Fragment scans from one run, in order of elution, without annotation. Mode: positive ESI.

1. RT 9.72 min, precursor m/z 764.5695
[764.5731]=100
[579.5363]=21
[102.1286]=8
[551.4992]=6
[491.4070]=3
[184.0730]=3
[577.5009]=2
[607.3832]=2
[88.1121]=1
[617.1742]=1
[185.0770]=1
[519.4327]=1
[340.2810]=1
[762.1512]=1

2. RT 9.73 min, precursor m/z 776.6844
[776.6874]=100
[88.1127]=19
[591.3618]=7
[716.4782]=3
[716.4487]=3
[184.0710]=2
[133.0893]=2
[759.5408]=2
[741.6702]=2
[520.5041]=1
[479.4508]=1
[445.1879]=1
[385.2686]=1
[759.8073]=1
[184.0811]=1
[309.1962]=1

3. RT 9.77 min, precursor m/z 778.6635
[778.6627]=100
[743.6165]=73
[473.3278]=19
[221.0472]=13
[761.6235]=9
[725.6044]=7
[537.4885]=5
[461.2940]=5
[577.5148]=4
[549.4852]=4
[505.4232]=3
[193.0170]=3
[507.4341]=3
[521.4532]=2
[479.4104]=2

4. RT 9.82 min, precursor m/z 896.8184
[599.4941]=100
[879.7324]=98
[598.4882]=80
[601.5081]=55
[600.5042]=50
[579.5321]=31
[597.4816]=27
[577.5156]=26
[605.5461]=13
[861.7226]=10
[602.5190]=4
[861.7913]=4
[575.4940]=4
[576.5004]=4

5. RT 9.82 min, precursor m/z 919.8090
[600.5051]=100
[902.7294]=97
[598.4896]=75
[574.4896]=59
[599.5020]=59
[622.4901]=58
[624.5056]=54
[597.4870]=43
[573.4869]=39
[621.4860]=28
[623.5020]=21
[648.5058]=18
[337.2748]=17
[620.4753]=16
[626.5188]=12
[338.2779]=11
[884.7173]=9
[339.2902]=9

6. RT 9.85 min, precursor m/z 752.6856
[752.6925]=100
[88.1138]=21
[717.6744]=9
[479.4460]=4
[313.2838]=2
[750.2830]=2
[493.4172]=1
[735.6657]=1
[665.5864]=1
[579.5240]=1
[451.4141]=1
[392.2941]=1
[89.1177]=1
[717.7116]=1

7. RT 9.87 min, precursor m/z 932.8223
[599.4995]=100
[635.4992]=93
[915.7369]=70
[587.4940]=18
[611.4952]=14
[337.2732]=14
[637.5154]=13
[610.4833]=12
[586.4894]=11
[585.4872]=8
[299.2326]=7
[874.6785]=7
[613.5074]=6
[88.1136]=5
[897.7292]=5
[850.6940]=5
[649.5281]=5
[633.4833]=5

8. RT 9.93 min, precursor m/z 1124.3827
[1124.3755]=100
[88.1131]=15
[950.7164]=11
[1008.6741]=5
[951.7640]=4
[1020.6669]=3
[184.0738]=2

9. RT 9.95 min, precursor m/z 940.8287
[940.8268]=100
[88.1138]=19
[629.5413]=3
[923.7654]=2
[628.5349]=2
[627.5271]=1
[626.5196]=1
[625.5143]=1
[102.1284]=1

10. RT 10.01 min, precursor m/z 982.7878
[982.7942]=100
[102.1289]=13
[900.7145]=13
[637.5167]=12
[965.7456]=6
[103.1321]=4
[649.5200]=3
[663.5372]=2
[965.7123]=2
[965.8065]=1
[661.5429]=1
[639.5107]=1
[683.5204]=1
[965.6816]=1
[637.5766]=1
[905.6287]=1
[900.6526]=1
[661.5073]=1

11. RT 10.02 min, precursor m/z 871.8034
[576.5020]=100
[854.7248]=91
[598.4871]=88
[574.4871]=74
[575.4993]=71
[597.4837]=52
[573.4846]=47
[600.5023]=18
[836.7160]=17
[261.2207]=13
[572.4717]=12
[578.5185]=9
[313.2731]=9
[599.4988]=9
[337.2727]=8
[243.2099]=7
[262.2245]=6
[571.4696]=6

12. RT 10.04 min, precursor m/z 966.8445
[966.8389]=100
[88.1142]=31
[925.7184]=1

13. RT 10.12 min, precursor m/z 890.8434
[577.5172]=100
[88.1135]=42
[575.5020]=19
[603.5338]=11
[873.7488]=9
[617.5096]=5
[605.5509]=4

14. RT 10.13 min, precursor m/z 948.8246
[627.5242]=100
[626.5205]=94
[931.7648]=81
[625.5147]=46
[602.5211]=46
[603.5238]=45
[649.5115]=39
[651.5287]=34
[601.5167]=33
[648.5039]=22
[339.2890]=18
[624.5061]=17
[340.2927]=16
[629.5392]=14
[628.5361]=13
[599.5020]=10
[650.5206]=9
[913.7526]=8

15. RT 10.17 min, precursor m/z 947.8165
[626.5193]=100
[625.5152]=54
[930.7573]=51
[628.5353]=42
[602.5190]=37
[624.5029]=24
[627.5328]=23
[601.5165]=21
[648.5028]=19
[339.2881]=15
[623.4984]=13
[646.4885]=10
[341.3046]=8
[647.5002]=8
[340.2925]=8
[203.1786]=7
[287.2360]=7
[269.2256]=6

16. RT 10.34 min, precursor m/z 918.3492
[918.3480]=100
[613.8895]=98
[612.8839]=16
[614.8955]=15

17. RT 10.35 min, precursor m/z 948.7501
[627.5331]=100
[603.5328]=86
[647.5017]=37
[931.7730]=34
[341.3048]=18
[651.5327]=14
[649.5169]=10
[625.5181]=9
[287.2364]=8
[269.2265]=8
[203.1793]=8
[311.2372]=5
[629.5493]=4
[945.7683]=4
[361.2735]=4
[339.2889]=3

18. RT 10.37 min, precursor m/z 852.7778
[852.7817]=100
[578.5071]=29
[577.5035]=19
[579.5179]=16
[554.5107]=13
[553.5077]=9
[555.5146]=7
[576.5060]=6
[552.5016]=6
[551.4933]=2
[580.5291]=2
[607.5425]=2

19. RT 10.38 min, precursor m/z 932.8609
[932.8554]=100
[102.1287]=25
[929.7719]=3
[88.1135]=1
[74.0983]=1

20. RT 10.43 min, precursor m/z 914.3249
[914.3222]=100
[610.8714]=45
[609.8643]=41
[611.8773]=36
[612.8831]=20
[613.8895]=9
[608.8569]=4

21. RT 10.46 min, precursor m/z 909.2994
[909.2914]=100
[606.8425]=18
[608.8569]=17
[607.8471]=13
[604.8359]=13
[605.8394]=8
[609.8602]=7
[610.8679]=7
[611.8774]=6
[579.5273]=4
[610.8474]=2
[605.8688]=2
[626.5203]=2
[612.8857]=2
[606.5518]=2
[607.8160]=1
[605.8135]=1
[563.5253]=1

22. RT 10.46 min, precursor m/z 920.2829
[615.8965]=100
[614.8928]=87
[613.8862]=34
[616.9001]=6
[612.8884]=3

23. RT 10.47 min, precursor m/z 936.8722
[632.6314]=100
[936.8680]=26
[264.2683]=11
[614.6207]=8
[918.8598]=5

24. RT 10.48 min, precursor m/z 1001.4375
[1001.4362]=100
[102.1286]=11
[656.5785]=8
[941.7620]=6
[655.5524]=4
[699.5108]=3
[651.5158]=2
[984.7963]=2
[100.1106]=2
[680.5607]=2
[654.5483]=2
[655.5809]=1
[223.1538]=1
[264.2668]=1
[700.5265]=1
[654.5726]=1
[652.5267]=1
[652.5484]=1

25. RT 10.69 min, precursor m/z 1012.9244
[1012.9149]=100
[102.1292]=14
[88.1129]=2
[935.6816]=1
[100.1134]=1
[621.2905]=1
[667.5987]=1
[952.7610]=1

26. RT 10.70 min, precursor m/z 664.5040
[369.3487]=100
[495.2681]=56
[552.3381]=53
[629.5344]=53
[576.4058]=40
[647.3976]=32
[496.2659]=32
[577.4177]=27
[88.1138]=18
[608.4007]=17
[177.1179]=13
[377.2649]=13
[647.5600]=13
[551.3204]=12
[229.2003]=10
[135.1180]=9
[102.1288]=9
[277.2151]=8

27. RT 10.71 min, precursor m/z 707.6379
[707.6393]=100
[59.0638]=22
[383.3711]=8
[690.4285]=8
[630.5375]=6
[385.3675]=6
[384.3733]=5
[384.3571]=3
[672.4013]=3
[370.3533]=3
[386.3873]=2
[384.3807]=1
[58.0703]=1
[185.0770]=1

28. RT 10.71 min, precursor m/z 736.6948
[736.6929]=100
[88.1139]=65
[701.5709]=11
[431.2856]=7
[88.0777]=6
[179.0036]=4
[369.3403]=3
[719.5782]=2

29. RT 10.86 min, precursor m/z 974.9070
[974.9037]=100
[873.7722]=24
[88.1132]=12
[872.7637]=7
[889.7521]=3
[579.5382]=2
[873.8180]=2
[936.8057]=2
[957.7991]=2
[663.6334]=1
[872.8312]=1
[871.7432]=1
[663.6003]=1

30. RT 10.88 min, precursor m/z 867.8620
[580.5346]=100
[579.5307]=75
[253.2528]=3

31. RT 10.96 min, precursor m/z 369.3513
[369.3492]=100
[161.1318]=59
[147.1165]=55
[135.1166]=35
[175.1474]=30
[149.1320]=24
[215.1787]=22
[243.2098]=22
[259.2410]=18
[133.1010]=18
[257.2255]=16
[189.1630]=16
[109.1016]=16
[287.2724]=16
[119.0855]=15
[95.0863]=15
[203.1786]=15
[233.2255]=14

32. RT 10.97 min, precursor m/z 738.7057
[738.6951]=100
[88.1130]=27
[703.5755]=8
[580.5296]=8
[370.3514]=2
[368.3424]=2
[433.2777]=2
[521.4616]=2
[369.3557]=1
[381.3351]=1
[721.4865]=1
[685.5430]=1
[367.3350]=1
[102.1276]=1
[439.3717]=1
[427.1672]=1
[301.2789]=1

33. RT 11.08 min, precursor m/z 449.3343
[449.3365]=100
[59.0626]=47
[102.1277]=12
[366.2067]=6
[350.3406]=5
[88.1132]=5
[362.2087]=3
[414.2941]=2

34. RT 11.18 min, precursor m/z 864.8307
[591.5679]=100
[864.8340]=92
[565.5518]=70
[593.5838]=34
[847.8088]=19
[563.5372]=18
[577.5166]=14
[619.6010]=13
[549.4843]=10
[605.5505]=3

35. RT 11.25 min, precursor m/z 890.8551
[890.8478]=100
[593.5835]=86
[617.5837]=71
[575.5016]=16
[873.8254]=8
[591.5656]=6
[619.5989]=6
[589.5464]=6
[645.6088]=3
[603.5354]=3

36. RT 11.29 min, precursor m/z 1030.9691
[1030.9695]=100
[88.1131]=11
[1013.0139]=1

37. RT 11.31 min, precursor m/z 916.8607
[916.8615]=100
[621.6169]=30
[593.5831]=24
[643.6016]=24
[899.8450]=10
[619.5966]=9
[615.5677]=7
[601.5200]=7
[603.5354]=5
[573.4865]=3
[631.5701]=3
[617.5944]=3
[659.5933]=2
[645.6084]=2
[577.5139]=2
[881.5836]=2
[633.5780]=2
[851.5241]=1

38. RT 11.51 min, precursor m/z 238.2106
[88.1135]=100
[238.2106]=18
[196.1459]=13
[196.1092]=12
[84.0824]=9
[178.0451]=6
[221.1577]=5
[154.0955]=5
[179.0802]=5
[155.1163]=4
[137.0781]=4
[112.0487]=4
[179.1099]=3
[87.0418]=3
[154.0595]=3
[179.1590]=3
[196.0876]=3

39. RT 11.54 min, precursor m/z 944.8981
[944.8910]=100
[647.6328]=32
[621.6136]=23
[645.6172]=23
[671.6298]=16
[927.8702]=15
[601.5156]=8
[649.6484]=7
[643.5979]=7
[593.5867]=5
[629.5555]=4
[369.3476]=3
[673.6392]=2
[623.5029]=2
[631.5745]=1
[619.6092]=1
[573.4872]=1
[599.5032]=1

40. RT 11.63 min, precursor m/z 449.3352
[449.3393]=100
[59.0625]=48
[102.1285]=4
[88.1132]=2

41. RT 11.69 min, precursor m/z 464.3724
[464.3707]=100
[74.0984]=68
[88.1132]=14
[102.1286]=6
[447.1125]=5
[431.0901]=5
[343.0119]=3
[171.1379]=3
[447.3428]=2
[382.3023]=2
[429.3013]=2
[341.0078]=2

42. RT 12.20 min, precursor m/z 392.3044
[149.0233]=100
[150.0266]=50
[167.0339]=13
[280.1625]=7
[168.0372]=6
[279.1592]=4
[71.0875]=3

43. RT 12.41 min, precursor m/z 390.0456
[88.1133]=100
[329.8637]=33
[294.9105]=32
[355.2823]=27
[102.1288]=24
[276.8955]=24
[312.9315]=24
[329.9551]=20
[346.0243]=19
[330.2483]=17
[107.9657]=16
[373.3179]=13
[355.0714]=13
[329.9876]=11
[329.8983]=9
[149.0233]=8
[271.9330]=7
[355.2490]=6

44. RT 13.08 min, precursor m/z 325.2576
[88.1134]=100
[238.1539]=16
[242.1860]=13
[264.9903]=11
[223.1052]=6
[208.1694]=6
[84.0826]=5
[308.2588]=4
[127.0876]=4
[196.1459]=4
[266.1481]=4
[102.1295]=3

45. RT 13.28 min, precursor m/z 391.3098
[149.0235]=100
[167.0342]=13
[279.1595]=8
[71.0877]=3

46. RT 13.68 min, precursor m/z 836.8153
[369.3507]=100
[836.8178]=51
[184.0717]=6

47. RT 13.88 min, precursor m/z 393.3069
[149.0229]=100
[150.0266]=90
[151.0280]=58
[168.0369]=12
[167.0336]=11
[281.1649]=10
[169.0385]=9
[280.1621]=7
[71.0874]=5

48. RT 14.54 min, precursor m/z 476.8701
[417.0354]=100
[416.9689]=80
[347.9974]=44
[345.0921]=44
[88.1138]=40
[269.0344]=35
[459.2903]=34
[416.8289]=32
[416.9096]=32
[398.9549]=31
[356.9610]=30
[128.9528]=29
[432.9590]=24
[416.9312]=24
[347.9801]=15
[263.0247]=13
[356.9109]=7
[356.9322]=7

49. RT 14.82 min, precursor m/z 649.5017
[562.4000]=100
[649.5060]=31
[88.1131]=15

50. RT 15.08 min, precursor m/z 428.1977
[102.1290]=100
[428.1996]=86
[88.1136]=79
[367.9504]=10
[345.9888]=7
[323.9516]=5
[185.1180]=5
[263.9846]=5
[238.9758]=4
[367.9972]=4
[411.1701]=3
[307.9026]=3

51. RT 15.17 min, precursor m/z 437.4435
[88.1132]=100
[437.4446]=76
[392.2877]=24
[149.0230]=17
[377.1970]=16
[350.3416]=12
[377.2422]=10
[256.9652]=8
[150.0260]=7
[102.1276]=6
[420.3192]=5
[350.2044]=3

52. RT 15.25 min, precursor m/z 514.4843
[514.4794]=100
[88.1133]=87
[413.2654]=60
[329.2054]=14
[328.2047]=13
[497.4007]=7
[497.3744]=6
[102.1279]=5
[327.2025]=3
[454.2277]=3
[116.1425]=3
[133.0863]=3

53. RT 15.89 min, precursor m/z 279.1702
[98.9763]=100
[159.0327]=85
[149.0233]=33
[219.0901]=24
[219.0543]=18
[201.0459]=14
[158.9949]=10
[88.1132]=9
[205.0859]=3

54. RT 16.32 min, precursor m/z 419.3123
[419.3145]=100
[149.0230]=66
[358.9538]=13
[88.1137]=12
[275.1653]=12
[71.0878]=10
[127.1493]=8
[340.9443]=7
[314.9635]=6
[293.1722]=6
[85.1026]=6
[167.0331]=5
[89.1154]=4
[298.9344]=4
[232.9729]=4
[57.0730]=4
[318.1974]=4
[358.9135]=3

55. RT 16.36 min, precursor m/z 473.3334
[413.2661]=100
[301.1388]=4
[88.1130]=3

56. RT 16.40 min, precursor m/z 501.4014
[501.4059]=100
[88.1133]=22
[413.2681]=15
[102.1289]=11
[381.1798]=7
[466.2833]=5
[441.0971]=4
[111.0950]=4
[414.2930]=3
[321.0590]=2
[441.2849]=2
[484.4481]=2
[483.2978]=2
[441.1214]=2
[301.1379]=1
[103.1315]=1
[89.1150]=1
[381.0815]=1

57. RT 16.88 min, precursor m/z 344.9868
[344.9840]=100
[262.9810]=92
[181.0145]=62
[328.0806]=55
[104.9935]=21
[241.0726]=13
[328.0110]=11
[165.0045]=10
[285.0632]=10
[328.2046]=8
[263.0141]=8
[88.1124]=8
[225.0057]=8
[180.9788]=7
[98.9850]=6
[240.9713]=5
[284.9577]=5
[240.9325]=4

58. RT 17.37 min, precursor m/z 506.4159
[116.1438]=100
[506.4203]=68
[88.1132]=32
[102.1282]=7

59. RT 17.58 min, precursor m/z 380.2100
[102.1286]=100
[380.2145]=73
[279.0936]=62
[259.9380]=25
[195.1221]=20
[363.3113]=17
[88.1133]=15
[201.0463]=6
[319.8858]=5
[319.9948]=5
[320.1836]=4

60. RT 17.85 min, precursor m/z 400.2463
[88.1132]=100
[400.2473]=52

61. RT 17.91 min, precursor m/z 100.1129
[55.0574]=100
[100.1133]=91
[83.0870]=82
[53.0416]=5

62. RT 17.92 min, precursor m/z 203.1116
[82.9991]=100
[143.0552]=97
[101.0090]=80
[203.1120]=41
[143.0193]=12
[111.0098]=4
[111.0021]=3

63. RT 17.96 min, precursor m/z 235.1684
[235.1673]=100
[179.1066]=15
[218.1123]=10
[176.8788]=4
[151.0591]=4
[57.0731]=4
[192.8741]=3
[98.9756]=3
[219.1332]=3
[193.0525]=3
[216.9453]=2
[193.1103]=2
[190.8965]=2
[175.8764]=2
[152.0824]=1
[123.0447]=1

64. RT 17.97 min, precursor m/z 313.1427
[149.0227]=100
[91.0557]=71
[313.1461]=54
[205.0847]=28
[239.0719]=7
[253.0443]=3

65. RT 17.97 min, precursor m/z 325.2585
[88.1135]=100
[325.2592]=41
[283.1587]=14
[264.9934]=13
[242.1166]=13
[242.1855]=12
[208.1695]=12
[266.1477]=10
[224.1042]=9
[238.1568]=9
[220.9988]=9
[221.0617]=8
[204.9356]=8
[242.1045]=8
[141.0611]=7
[224.1446]=7
[158.9973]=6
[204.9663]=6

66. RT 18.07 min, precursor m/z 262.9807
[143.0554]=100
[203.1121]=80
[101.0092]=57
[82.9991]=40
[203.0763]=33
[262.9813]=27
[143.0195]=23
[104.9929]=11
[161.0685]=4
[203.0341]=4
[202.9735]=3

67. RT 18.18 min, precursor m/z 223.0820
[149.0226]=100
[102.9683]=82
[163.0256]=46
[177.0555]=24
[162.9907]=18
[195.1199]=15
[205.0758]=15
[143.0549]=15
[203.1126]=11
[121.0261]=10
[83.0002]=9
[101.0111]=9
[181.1356]=9
[103.0061]=8
[181.1004]=8
[205.1142]=8
[139.0526]=7
[223.0839]=7

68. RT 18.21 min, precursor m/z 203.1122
[82.9992]=100
[143.0552]=88
[101.0097]=69
[203.1110]=38
[143.0178]=10
[111.0032]=4
[102.0933]=4

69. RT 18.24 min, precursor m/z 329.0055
[329.0056]=100
[98.9843]=94
[174.9913]=46
[252.9977]=33
[251.0011]=23
[176.9901]=20
[270.1476]=8
[312.1600]=5
[262.9717]=4
[269.0778]=4
[268.9818]=3
[152.0632]=3
[102.1314]=3

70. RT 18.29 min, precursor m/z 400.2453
[88.1132]=100
[400.2482]=59
[339.9699]=39
[338.9668]=13
[257.9670]=11
[256.9639]=11

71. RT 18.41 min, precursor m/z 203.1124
[143.0552]=100
[82.9992]=95
[101.0095]=74
[203.1129]=38
[143.0182]=14
[111.0064]=4
[161.0645]=4

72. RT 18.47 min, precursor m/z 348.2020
[331.0019]=100
[348.1993]=54
[98.9848]=51
[252.9971]=34
[113.0603]=28
[176.9888]=26
[254.9939]=14
[174.9906]=13
[331.1802]=12
[88.1141]=11
[228.0140]=10
[265.1634]=9
[265.1258]=7
[313.2383]=6
[276.8973]=6
[244.0517]=5
[331.2420]=5
[331.2186]=5

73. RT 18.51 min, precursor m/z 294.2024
[161.0956]=100
[221.1163]=81
[234.0560]=76
[203.1052]=64
[277.1804]=56
[131.9524]=36
[174.0065]=34
[149.9608]=28
[130.9776]=24
[113.9510]=23
[157.0503]=20
[277.2368]=19
[175.0046]=17
[114.9485]=16
[210.1214]=16
[173.9621]=15
[192.0076]=13
[252.1363]=12

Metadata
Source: Rattus norvegicus
Method: RP LC-QTOF
Material: plasma
Time: 4 week of age
Sex: Male
Treatment: untrained control
Strain: high capacity runner (HCR)
Project: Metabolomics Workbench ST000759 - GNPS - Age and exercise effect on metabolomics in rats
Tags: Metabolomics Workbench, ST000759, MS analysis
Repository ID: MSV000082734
